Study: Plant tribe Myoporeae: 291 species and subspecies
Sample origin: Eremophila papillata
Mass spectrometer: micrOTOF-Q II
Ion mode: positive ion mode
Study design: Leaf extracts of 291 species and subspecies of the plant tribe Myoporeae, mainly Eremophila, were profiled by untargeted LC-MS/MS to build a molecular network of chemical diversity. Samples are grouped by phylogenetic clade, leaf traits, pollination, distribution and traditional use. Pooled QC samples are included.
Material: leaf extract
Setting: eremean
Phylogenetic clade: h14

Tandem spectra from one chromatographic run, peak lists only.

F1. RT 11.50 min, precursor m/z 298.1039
284.1006|22%  283.2060|5%  283.0961|95%  269.0709|6%  268.1090|16%  256.1060|17%  255.1015|100%  254.1014|17%  253.0835|7%  241.0847|8%  240.1198|6%  240.0783|18%  227.1105|11%  226.0902|5%  225.0840|14%  224.0840|39%  195.0819|5%

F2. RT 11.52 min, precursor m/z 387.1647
351.1583|15%  339.1582|8%  324.1371|6%  321.1408|8%  320.1412|18%  319.1326|6%  311.1258|21%  308.1362|5%  305.1226|8%  299.1251|35%  298.1202|100%  284.1012|10%  283.0970|17%  268.1083|8%  231.1032|8%  203.1067|12%  201.0904|14%  189.0908|13%  179.0684|6%  177.0914|7%  165.0561|7%  151.0747|56%

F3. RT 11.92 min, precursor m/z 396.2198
321.2698|4%  320.1913|33%  319.1891|100%  301.1822|14%  243.1247|5%  240.1351|4%  221.0748|5%  218.1790|4%  217.0995|6%  200.1184|4%  193.0839|27%  189.0937|6%  175.0762|4%  155.0765|4%  110.1107|5%  109.0996|24%  67.0583|4%

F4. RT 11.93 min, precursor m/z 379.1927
320.2001|20%  319.1884|100%  301.1763|9%  283.1609|11%  255.1822|5%  245.1180|5%  227.1098|6%  219.0966|7%  217.0900|6%  205.0914|6%  201.0880|7%  199.1106|7%  199.0631|6%  194.0911|14%  193.0868|43%  191.0643|5%  179.0707|7%  175.0751|5%  147.0590|5%  110.1010|6%  109.1023|31%  67.0547|15%

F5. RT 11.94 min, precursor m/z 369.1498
351.1642|11%  339.1467|10%  337.1082|20%  336.1320|8%  320.1359|21%  319.1310|8%  311.1263|19%  310.1215|10%  309.1099|37%  305.1169|10%  300.1257|9%  299.1188|21%  298.1220|100%  293.0806|14%  283.0968|43%  281.1157|16%  268.1058|13%  201.0941|8%  189.0935|8%  179.0703|9%  165.0878|12%  151.0746|62%

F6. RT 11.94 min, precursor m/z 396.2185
321.1947|4%  320.1941|26%  319.1901|100%  301.1782|6%  231.1107|2%  227.1029|3%  219.0952|3%  194.0921|2%  193.0852|22%  192.0774|2%  179.1020|2%  175.0732|2%  109.1012|12%

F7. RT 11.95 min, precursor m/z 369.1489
351.1565|15%  337.1089|24%  336.1389|11%  321.1320|10%  320.1389|22%  311.1228|27%  309.1115|24%  305.1141|15%  299.1237|45%  298.1191|100%  293.0833|16%  284.1032|16%  283.0969|34%  281.1140|17%  268.1151|15%  231.0994|9%  203.1089|8%  201.0910|17%  189.0892|16%  188.0838|9%  151.0756|63%  136.0499|9%

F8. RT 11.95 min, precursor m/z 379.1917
320.1931|19%  319.1913|100%  302.1865|4%  301.1767|11%  245.1169|4%  233.1172|3%  231.1022|8%  227.1037|5%  219.0989|4%  217.0862|6%  205.0847|7%  203.1042|3%  194.0933|4%  193.0853|66%  191.0672|6%  175.0742|3%  145.0650|3%  110.1059|3%  109.1009|36%  81.0701|5%  69.0690|3%  67.0539|7%

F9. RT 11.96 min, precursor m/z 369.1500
351.1554|9%  337.1086|14%  336.1341|8%  324.1380|7%  321.1332|7%  320.1396|21%  312.1356|7%  311.1262|22%  309.1108|11%  305.1124|12%  299.1254|29%  298.1190|100%  293.1049|6%  284.1012|16%  283.0956|34%  281.1157|10%  268.1089|13%  231.1007|8%  201.0920|12%  189.0893|13%  179.0665|8%  151.0751|58%

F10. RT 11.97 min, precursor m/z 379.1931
321.1998|3%  320.1960|19%  319.1884|100%  302.1793|3%  301.1772|15%  231.1047|4%  227.1069|5%  219.1037|5%  217.1189|4%  217.0834|6%  205.0891|4%  194.0899|5%  193.0857|51%  191.0694|5%  179.0737|2%  175.0722|2%  173.0629|3%  110.1048|3%  109.1013|30%  85.0645|4%  69.0693|4%  67.0543|6%

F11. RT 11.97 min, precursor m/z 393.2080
357.2079|12%  319.1905|79%  315.1929|35%  298.1890|16%  297.1820|70%  241.1238|22%  231.0997|34%  229.1216|13%  227.1423|20%  227.1084|12%  215.1067|14%  206.0889|12%  205.0863|100%  203.0677|18%  193.0872|17%  191.0702|18%  189.0892|26%  187.1092|13%  187.0716|14%  161.0960|25%  159.0789|11%  95.0852|11%

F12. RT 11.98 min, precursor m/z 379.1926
320.1942|20%  319.1913|100%  301.1820|8%  245.1112|4%  241.1201|4%  233.1171|3%  231.1017|8%  227.1082|3%  217.0866|7%  205.0886|5%  203.1060|3%  194.0882|6%  193.0860|54%  191.0755|5%  179.0724|3%  175.0750|4%  110.1071|3%  109.1003|26%  85.0641|3%  81.0692|5%  69.0700|3%  67.0554|11%

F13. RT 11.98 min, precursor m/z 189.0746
175.0728|21%  174.0668|100%  160.0483|6%  159.0439|98%  158.0738|53%  155.0581|13%  146.0708|13%  145.0661|23%  144.0570|24%  143.0468|24%  142.0419|8%  132.0552|11%  131.0492|66%  130.0810|6%  129.0718|16%  128.0634|21%  127.0549|5%  117.0704|11%  116.0583|9%  115.0521|36%  103.0543|23%  90.0447|6%

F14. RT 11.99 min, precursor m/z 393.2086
357.2061|13%  319.1896|33%  315.1917|30%  298.1899|16%  297.1852|81%  269.1904|17%  255.1380|12%  245.1174|14%  241.1536|20%  241.1208|28%  231.1008|26%  229.1211|15%  227.1423|34%  215.1079|14%  206.0889|17%  205.0856|100%  203.0675|15%  191.0700|23%  189.0907|27%  187.0770|12%  161.0972|25%  95.0853|16%

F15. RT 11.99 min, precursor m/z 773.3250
394.2265|10%  393.2284|16%  376.2175|10%  375.2169|25%  370.1729|18%  369.1681|79%  358.2076|8%  357.2049|25%  351.1603|19%  339.1586|6%  319.1928|8%  315.1935|6%  299.1248|9%  298.1185|18%  250.1157|12%  249.1111|100%  231.0987|11%  220.1037|7%  219.1015|54%  201.0917|12%  189.0906|59%  151.0746|26%

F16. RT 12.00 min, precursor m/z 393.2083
357.2039|12%  319.1891|15%  315.1948|37%  298.1902|16%  297.1840|75%  269.1888|11%  245.1134|15%  241.1481|22%  241.1253|24%  231.1010|29%  229.1212|14%  227.1416|31%  206.0894|15%  205.0856|100%  203.0696|12%  191.0705|23%  189.0909|26%  187.1081|11%  187.0757|12%  161.0963|24%  159.0797|11%  95.0848|16%

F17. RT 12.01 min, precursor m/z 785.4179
395.2301|3%  394.2311|24%  393.2266|100%  377.2250|3%  376.2207|22%  375.2152|92%  358.2073|20%  357.2058|89%  333.2042|3%  316.1999|5%  315.1964|25%  297.1896|8%  205.0862|11%

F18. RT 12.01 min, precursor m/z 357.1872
298.1894|34%  297.1866|98%  255.1413|30%  243.1413|28%  242.1602|26%  241.1227|52%  229.1238|33%  227.1427|77%  227.1074|31%  215.1089|42%  213.1261|42%  205.0859|46%  199.1092|68%  189.0902|85%  185.0970|53%  173.0960|40%  171.0811|72%  161.0970|100%  159.0808|49%  157.0635|33%  145.0630|26%  95.0860|32%

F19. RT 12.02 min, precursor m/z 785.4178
395.2386|3%  394.2289|23%  393.2266|99%  377.2206|2%  376.2195|18%  375.2162|100%  359.2138|2%  358.2096|19%  357.2055|94%  333.2094|4%  316.1998|5%  315.1957|23%  297.1841|10%  205.0858|10%

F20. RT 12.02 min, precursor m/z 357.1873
297.1854|77%  243.1364|30%  241.1550|48%  241.1231|45%  229.1191|42%  227.1438|59%  227.1047|26%  215.1069|30%  213.1261|43%  205.0834|43%  199.1109|59%  189.0922|60%  187.0774|26%  185.0960|93%  175.1095|35%  173.0938|28%  171.0800|72%  161.0960|100%  159.0785|44%  157.0648|32%  95.0834|32%  81.0699|28%

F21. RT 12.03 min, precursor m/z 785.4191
395.2332|3%  394.2303|21%  393.2271|100%  377.2291|2%  376.2209|19%  375.2166|95%  359.2163|2%  358.2107|16%  357.2063|93%  333.2078|3%  316.1966|5%  315.1953|24%  297.1845|11%  271.2079|2%  205.0864|9%

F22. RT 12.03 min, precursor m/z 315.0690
301.0649|17%  300.0627|100%  231.1029|3%  168.0040|5%

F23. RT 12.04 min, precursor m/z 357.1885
298.1827|26%  297.1876|85%  255.1404|31%  241.1565|65%  241.1212|72%  229.1209|67%  227.1440|84%  215.1383|27%  215.1037|27%  213.1227|49%  205.0842|37%  199.1135|81%  189.0915|83%  187.0749|32%  185.0964|100%  173.0944|47%  171.0799|70%  161.0965|94%  159.0802|46%  157.0644|37%  145.0643|31%  95.0861|47%

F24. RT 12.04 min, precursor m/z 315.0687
302.0688|2%  301.0666|16%  300.0623|100%  168.0045|4%

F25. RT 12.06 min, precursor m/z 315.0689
301.0641|17%  300.0626|100%  168.0040|4%

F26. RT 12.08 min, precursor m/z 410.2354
375.2142|19%  357.2016|58%  316.2086|14%  315.1992|43%  298.1883|24%  297.1815|100%  269.1906|15%  255.1779|12%  245.1151|13%  241.1618|17%  241.1206|32%  231.1018|33%  229.1212|15%  227.1455|20%  215.1397|12%  215.1066|12%  206.0883|15%  205.0852|92%  191.0691|29%  189.0899|15%  161.0940|15%  95.0837|28%

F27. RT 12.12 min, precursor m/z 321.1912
303.1932|17%  219.1035|8%  217.1157|14%  205.0970|7%  194.0891|23%  193.0829|100%  192.0744|12%  191.0717|8%  179.0659|19%  177.0558|11%  175.0736|12%  173.0615|7%  163.0739|7%  161.0559|9%  147.0796|11%  145.0688|7%  139.0386|7%  121.0694|8%  109.1027|26%  97.1010|9%  81.0676|10%  67.0522|17%

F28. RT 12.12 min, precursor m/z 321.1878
303.1918|18%  231.0964|6%  219.1174|9%  205.0829|7%  194.0869|14%  193.0862|100%  192.0800|7%  191.0681|11%  187.0756|7%  179.0699|11%  177.0883|6%  177.0503|7%  175.0730|30%  147.0795|12%  145.0665|9%  139.0405|11%  110.1084|6%  109.1012|22%  83.0840|7%  81.0711|14%  69.0677|9%  67.0536|23%

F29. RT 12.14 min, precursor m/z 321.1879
319.1953|4%  303.1926|16%  219.0996|6%  217.0849|5%  205.0845|6%  194.0924|19%  193.0868|100%  192.0775|6%  191.0692|8%  179.0675|9%  177.0914|9%  177.0551|10%  175.0786|26%  147.0812|12%  139.0397|10%  110.1015|7%  109.1014|24%  105.0693|5%  85.0623|5%  81.0688|6%  69.0701|5%  67.0540|17%

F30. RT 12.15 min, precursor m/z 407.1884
357.2076|6%  330.1758|12%  329.2492|7%  329.1723|44%  315.1910|5%  312.1624|18%  311.1611|59%  283.1628|7%  255.1056|5%  241.0932|7%  233.0737|7%  229.0884|11%  227.0644|6%  219.0556|6%  217.0864|6%  215.1066|8%  207.0663|6%  205.0853|12%  203.0749|5%  113.0964|28%  96.0878|7%  95.0854|100%

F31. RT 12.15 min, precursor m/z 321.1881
303.1940|22%  285.1852|4%  219.0996|6%  218.0847|4%  217.0879|5%  205.0841|7%  203.1008|4%  194.0896|13%  193.0860|100%  192.0765|8%  179.0685|9%  177.0841|6%  177.0533|6%  175.0743|23%  173.0611|5%  147.0788|7%  139.0383|7%  109.1008|21%  95.0842|6%  81.0692|7%  69.0705|5%  67.0548|13%

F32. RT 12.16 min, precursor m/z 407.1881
330.1881|9%  329.1741|31%  312.1653|17%  311.1630|78%  283.1654|7%  259.0990|5%  255.0973|15%  241.0914|11%  231.1000|6%  229.0854|12%  227.1452|5%  227.0670|6%  221.0770|5%  215.1061|9%  215.0703|9%  205.0876|5%  203.0686|7%  113.0963|31%  96.0907|8%  95.0858|100%  81.0728|6%  67.0566|7%

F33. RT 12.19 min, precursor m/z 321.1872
304.2005|7%  303.1935|19%  219.1039|7%  218.0928|5%  217.0820|8%  205.0876|7%  194.0892|17%  193.0852|100%  192.0773|8%  191.0716|6%  179.0706|6%  177.0860|6%  177.0559|7%  176.0783|5%  175.0748|27%  173.0570|5%  165.0507|6%  147.0813|10%  139.0368|9%  109.1010|17%  81.0688|5%  67.0540|14%

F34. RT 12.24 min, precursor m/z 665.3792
334.2049|11%  333.2048|39%  317.2067|5%  316.1981|21%  315.1955|100%  297.1873|5%  271.2119|7%  259.1319|17%  245.1130|11%  233.1167|51%  231.0957|7%  221.0804|14%  219.0974|10%  217.0870|7%  206.0838|4%  205.0881|23%  204.0805|4%  203.0688|37%  192.0726|5%  191.0697|67%  177.0551|6%

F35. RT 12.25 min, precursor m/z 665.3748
334.2105|12%  333.2069|29%  316.1993|17%  315.1960|100%  288.2014|4%  273.1427|4%  271.2301|5%  259.1333|15%  245.1172|6%  235.1228|4%  234.1170|5%  233.1189|48%  221.0781|14%  219.1014|7%  217.0956|5%  215.1380|4%  205.0842|30%  204.0773|6%  203.0685|25%  192.0699|11%  191.0697|54%  147.0778|6%

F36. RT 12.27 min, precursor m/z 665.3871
334.2109|13%  333.2073|42%  316.2778|8%  316.1977|16%  315.1932|100%  297.1798|6%  259.1311|13%  245.1131|6%  234.1133|6%  233.1175|56%  231.1086|6%  222.0800|5%  221.0710|7%  219.0997|13%  217.1013|6%  206.0877|6%  205.0902|31%  203.0715|22%  192.0765|7%  191.0692|78%  111.1152|16%  71.0850|6%

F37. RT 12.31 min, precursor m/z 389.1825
356.2057|5%  341.1297|5%  330.2235|5%  327.1290|5%  315.1301|12%  313.1330|7%  312.1680|7%  311.1969|7%  311.1530|10%  293.1522|4%  274.1186|11%  273.1163|37%  257.1128|5%  256.0989|12%  255.1031|100%  243.1126|6%  227.1202|6%  201.0520|4%  200.1113|4%  152.0456|5%  109.1009|7%  95.0870|6%

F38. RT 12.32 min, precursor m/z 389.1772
329.1681|4%  316.1277|6%  315.1310|17%  313.1528|7%  311.1649|17%  274.1115|13%  273.1082|49%  256.1074|22%  255.1024|100%  233.0920|4%  227.1071|6%  221.0996|4%  219.0545|4%  207.0618|5%  203.0741|6%  151.0893|6%

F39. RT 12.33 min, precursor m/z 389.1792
341.1299|4%  315.1220|16%  313.1446|9%  312.1841|5%  311.1674|19%  283.1668|4%  274.1163|9%  273.1131|33%  259.0982|4%  256.1018|27%  255.1831|5%  255.1019|100%  235.0748|5%  221.1068|4%  217.0860|6%  211.1521|4%  207.0667|3%  201.0450|4%  109.1030|5%  95.0799|5%  81.0705|5%  58.0424|3%

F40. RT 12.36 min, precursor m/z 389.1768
341.1363|13%  331.1914|5%  329.1745|8%  315.1228|6%  313.1416|19%  312.1690|8%  311.1653|12%  274.1198|6%  273.1120|42%  259.0962|6%  256.1082|18%  255.1020|100%  253.1162|4%  229.0923|5%  221.0723|5%  217.0880|4%  207.0659|14%  203.0712|7%  189.0570|4%  109.1051|8%  93.0707|5%  69.0720|5%

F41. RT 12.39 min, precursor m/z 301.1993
284.2296|7%  283.1992|16%  245.1582|9%  241.1581|12%  228.1507|9%  227.1418|60%  215.1382|12%  214.1301|8%  213.1277|54%  201.1257|18%  199.1115|18%  186.1023|15%  185.0935|54%  176.1136|24%  175.1120|100%  173.0947|25%  172.0883|8%  171.0786|25%  160.0886|12%  159.0817|22%  95.0844|19%  81.0706|13%

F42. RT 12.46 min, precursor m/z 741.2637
354.1424|24%  353.1392|100%  336.1345|7%  335.1296|28%  323.1302|13%  283.0983|13%  282.0867|10%  250.1189|7%  249.1132|33%  234.0836|11%  233.0818|87%  231.1022|14%  219.1009|21%  215.0654|4%  204.0755|7%  203.0704|42%  201.0918|20%  189.0921|25%  185.0604|6%  173.0601|38%  151.0738|15%  135.0436|28%

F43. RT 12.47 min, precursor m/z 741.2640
354.1424|19%  353.1383|100%  336.1322|6%  335.1289|33%  323.1265|14%  283.0954|14%  282.0883|6%  250.1167|4%  249.1121|30%  234.0857|10%  233.0807|97%  231.1005|19%  219.1013|18%  204.0746|7%  203.0703|53%  201.0933|14%  189.0920|23%  187.0762|4%  185.0591|6%  173.0600|38%  151.0755|14%  135.0447|32%

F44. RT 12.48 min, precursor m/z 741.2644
354.1398|20%  353.1387|100%  336.1302|5%  335.1277|31%  323.1279|15%  283.0962|12%  282.0889|5%  250.1163|5%  249.1117|34%  234.0856|13%  233.0809|94%  231.1026|14%  219.1027|18%  204.0722|7%  203.0712|52%  201.0916|17%  189.0918|22%  185.0616|6%  174.0631|5%  173.0594|40%  151.0756|13%  135.0446|31%

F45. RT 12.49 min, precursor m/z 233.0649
188.0774|9%  187.0818|7%  186.0638|20%  185.0612|57%  174.0669|10%  173.0589|100%  172.0880|15%  172.0439|11%  158.0733|5%  157.0645|8%  155.0530|5%  147.0598|5%  145.0627|25%  144.0576|4%  143.0497|72%  135.0439|24%  129.0685|18%  128.0635|5%  117.0664|8%  116.0534|10%  115.0534|53%  103.0550|6%

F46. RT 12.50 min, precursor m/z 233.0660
201.0934|7%  188.0862|15%  187.0700|7%  186.0667|28%  185.0594|67%  174.0723|8%  173.0614|98%  159.0789|10%  158.1009|7%  158.0718|8%  157.0650|15%  156.0567|8%  155.0577|12%  145.0643|37%  144.0540|12%  143.0508|100%  135.0436|15%  129.0712|20%  128.0681|7%  117.0693|16%  115.0549|61%  103.0529|7%

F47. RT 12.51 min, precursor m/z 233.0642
217.1026|5%  188.0804|5%  186.0641|20%  185.0595|64%  174.0606|11%  173.1366|6%  173.0582|100%  172.0868|14%  172.0513|8%  159.0517|6%  158.0736|5%  157.0691|12%  155.0608|15%  145.0646|24%  144.0516|7%  143.0489|65%  135.0444|23%  129.0692|13%  128.0611|5%  117.0721|13%  115.0540|51%  81.0698|6%

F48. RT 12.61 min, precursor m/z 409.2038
332.1928|21%  331.1901|90%  314.1821|23%  313.1797|100%  311.1665|6%  287.2020|8%  257.1165|22%  247.0962|7%  243.1013|11%  235.0934|8%  231.1335|6%  229.0871|11%  222.0860|12%  221.0812|97%  217.1205|8%  217.0883|6%  207.0665|20%  205.0842|6%  203.0713|61%  201.0559|9%  189.0533|12%  95.0873|6%

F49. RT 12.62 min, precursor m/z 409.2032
373.1988|6%  332.1945|19%  331.1913|87%  314.1828|21%  313.1801|100%  287.1996|6%  257.1172|13%  247.0956|7%  243.1036|7%  235.0950|7%  231.1030|5%  229.0876|9%  222.0841|12%  221.0814|99%  219.0654|5%  207.0647|19%  205.0879|6%  204.0737|8%  203.0704|63%  201.0563|5%  189.0549|8%  69.0702|6%

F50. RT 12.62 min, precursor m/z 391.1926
373.1950|14%  331.1829|30%  314.1811|32%  313.1786|93%  295.1676|11%  271.1097|11%  257.1197|33%  243.1377|11%  233.0754|14%  231.1336|15%  229.0830|16%  222.0800|13%  221.0808|63%  217.0865|12%  213.1403|10%  205.0873|13%  203.0717|100%  201.0588|10%  189.0889|12%  189.0533|23%  109.0995|17%  69.0679|12%

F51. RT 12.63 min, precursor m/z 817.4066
411.2285|2%  410.2257|21%  409.2219|96%  393.2162|3%  392.2158|21%  391.2108|100%  374.2042|5%  373.2002|22%  350.2029|8%  349.2005|44%  332.1940|12%  331.1895|55%  313.1800|4%  221.0816|13%  113.0962|3%

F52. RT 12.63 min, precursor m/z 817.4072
411.2297|2%  410.2254|21%  409.2219|95%  393.2168|3%  392.2146|22%  391.2112|100%  374.2042|5%  373.2009|22%  350.2049|8%  349.2016|42%  332.1935|11%  331.1913|55%  313.1810|4%  222.0847|2%  221.0811|15%  113.0966|2%

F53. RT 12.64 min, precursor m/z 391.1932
373.1941|7%  332.1814|8%  331.1867|21%  314.1773|21%  313.2621|8%  313.1795|92%  258.1237|8%  257.1171|24%  243.1107|9%  231.1036|10%  229.0873|12%  222.0817|11%  221.0801|69%  217.0935|9%  207.0641|16%  205.0880|13%  204.0758|19%  203.0696|100%  189.0572|16%  177.0905|9%  95.0845|10%  69.0697|11%

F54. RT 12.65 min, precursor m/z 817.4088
411.2301|2%  410.2264|20%  409.2224|94%  393.2136|3%  392.2138|22%  391.2112|100%  374.2038|5%  373.2014|22%  350.2046|8%  349.2016|41%  332.1940|10%  331.1903|54%  313.1790|4%  221.0805|14%

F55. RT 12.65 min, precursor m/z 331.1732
314.1813|28%  313.1805|100%  285.1861|10%  257.1193|13%  255.1410|9%  243.1006|13%  231.1352|14%  231.1035|11%  229.0891|21%  221.0816|28%  217.1204|10%  217.0870|9%  215.0723|12%  207.0639|15%  205.0853|12%  204.0723|15%  203.0713|76%  201.0919|9%  201.0537|21%  189.0579|35%  177.0944|8%  69.0693|9%

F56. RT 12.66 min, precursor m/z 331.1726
314.1853|19%  313.1792|100%  285.1839|8%  257.1172|14%  255.1373|5%  245.1170|6%  243.1050|9%  231.1073|9%  230.0869|5%  229.0855|21%  221.0831|21%  217.0885|8%  215.0699|13%  207.0638|13%  205.0822|10%  204.0757|7%  203.0702|74%  201.0561|19%  189.0854|10%  189.0551|31%  109.1029|7%  69.0702|14%

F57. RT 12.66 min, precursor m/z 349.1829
332.1956|21%  331.1900|75%  314.1862|24%  313.1797|100%  257.1177|14%  243.1037|12%  233.0829|5%  231.1372|8%  231.1040|9%  229.0860|21%  221.0801|42%  219.0648|7%  217.0881|15%  215.0683|11%  207.0660|19%  205.0847|8%  204.0741|14%  203.0708|72%  201.0570|12%  189.0540|26%  83.0841|7%  69.0690|9%

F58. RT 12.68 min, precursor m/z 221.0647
204.1160|3%  204.0735|11%  203.0715|100%  188.0484|4%  176.0796|5%  175.0754|29%  174.0307|3%  173.0595|3%  155.0692|3%  147.0804|17%  147.0463|3%  132.0558|4%  130.0751|4%  129.0719|7%  128.0630|3%  119.0868|8%  117.0661|3%  107.0847|7%  107.0465|3%  105.0730|6%  91.0566|10%  83.0109|3%

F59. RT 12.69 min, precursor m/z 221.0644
204.0758|9%  203.0710|100%  176.0781|2%  175.0747|25%  160.0494|4%  157.0642|7%  148.0825|3%  147.0791|15%  145.0579|4%  133.0681|3%  132.0539|7%  129.0705|11%  128.0588|3%  120.0945|2%  119.0863|9%  119.0455|3%  117.0723|4%  116.0544|3%  107.0850|12%  105.0696|4%  91.0565|8%  79.0534|5%

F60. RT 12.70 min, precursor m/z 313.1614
285.1866|52%  257.1852|37%  257.1140|33%  243.1044|35%  231.1032|24%  230.0896|32%  229.0829|100%  228.0800|43%  227.1037|22%  215.0985|23%  215.0684|25%  213.0865|26%  211.0763|21%  203.0702|28%  201.0989|20%  199.0811|26%  189.0940|46%  189.0544|33%  187.0734|25%  173.0670|25%  69.0705|33%  67.0561|21%

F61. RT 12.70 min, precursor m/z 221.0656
205.0989|4%  204.0736|13%  203.0699|100%  188.0475|4%  176.0886|4%  175.0739|36%  174.0345|4%  160.0456|4%  157.0653|11%  147.0811|20%  145.0642|4%  135.0815|5%  132.0527|3%  129.0706|14%  128.0691|4%  120.0928|4%  119.0848|11%  119.0472|5%  107.0853|18%  105.0724|3%  91.0542|12%  83.0128|3%

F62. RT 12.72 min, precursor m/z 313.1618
285.1874|38%  257.1887|39%  257.1136|32%  243.1040|34%  230.0876|48%  229.1573|40%  229.0913|100%  228.0777|93%  215.1027|31%  215.0715|49%  211.0742|33%  203.1045|32%  203.0668|28%  201.0875|46%  197.0999|33%  189.0918|54%  189.0514|30%  187.0719|37%  185.0963|44%  173.0602|28%  161.0626|29%  69.0701|29%

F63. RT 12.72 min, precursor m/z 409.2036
332.1937|18%  331.1901|87%  314.1824|22%  313.1799|100%  287.1986|6%  285.1852|5%  257.1180|14%  247.0970|7%  243.1021|7%  235.0974|6%  229.0850|9%  222.0848|9%  221.0810|98%  219.0654|6%  217.0837|6%  207.0655|15%  205.0841|6%  204.0736|8%  203.0698|65%  201.0544|7%  189.0551|10%  69.0696|6%
